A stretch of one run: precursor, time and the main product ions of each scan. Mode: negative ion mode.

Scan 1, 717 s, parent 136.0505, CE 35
63.961/56%;65.013/44%;67.029/36%;77.964/29%;78.958/30%;79.105/27%;96.032/46%;106.039/42%;118.040/43%;136.051/100%

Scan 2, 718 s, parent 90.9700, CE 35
50.002/1%;70.068/1%;73.099/1%;74.989/8%;90.970/100%

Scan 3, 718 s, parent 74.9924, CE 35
74.993/100%

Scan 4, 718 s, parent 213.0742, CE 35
63.961/10%;64.969/21%;92.049/3%;93.053/3%;136.043/3%;141.000/3%;142.004/5%;147.100/7%;149.115/12%;213.078/100%

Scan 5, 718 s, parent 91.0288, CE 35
50.002/21%;59.966/5%;64.018/6%;74.989/28%;75.961/6%;91.029/100%

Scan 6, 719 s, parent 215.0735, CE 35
65.957/12%;66.965/22%;78.958/26%;140.011/6%;141.014/12%;147.100/8%;148.961/19%;149.115/14%;152.995/6%;215.073/100%

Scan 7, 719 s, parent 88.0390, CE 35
55.903/5%;59.013/7%;88.039/100%

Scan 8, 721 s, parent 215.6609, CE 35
66.965/33%;78.958/100%;140.011/22%;141.014/19%;142.010/16%;142.017/22%;144.008/34%;149.116/16%;149.962/18%;152.995/20%

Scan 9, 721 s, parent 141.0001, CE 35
63.961/3%;74.992/100%;75.993/3%;93.033/1%;141.000/5%

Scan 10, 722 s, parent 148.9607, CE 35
74.993/60%;75.993/2%;90.932/1%;105.065/3%;106.040/2%;129.874/1%;131.044/2%;141.928/1%;148.961/100%

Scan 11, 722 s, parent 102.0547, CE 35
61.987/3%;73.028/20%;74.992/4%;84.066/3%;102.055/100%

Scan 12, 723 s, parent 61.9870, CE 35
61.987/100%;61.995/15%

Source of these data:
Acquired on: Q Exactive
Study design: Stable-isotope probing of natural marine microbial communities from Puget Sound seawater spiked with 13C7,15N-labelled homarine. Particulate samples were collected over a time course (0 to 96 hours) to track homarine degradation products, with unamended seawater as control.
This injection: time: 48 hours; latitude and longitude as deposited: 48.15 N, 123.01 W; dose: 90 nM; treatment: 13C7,15N-labelled homarine; method: HILIC negative mode DDA; material: marine particulate matter on filter; setting: Puget Sound seawater, 8 m depth, summer
Dataset: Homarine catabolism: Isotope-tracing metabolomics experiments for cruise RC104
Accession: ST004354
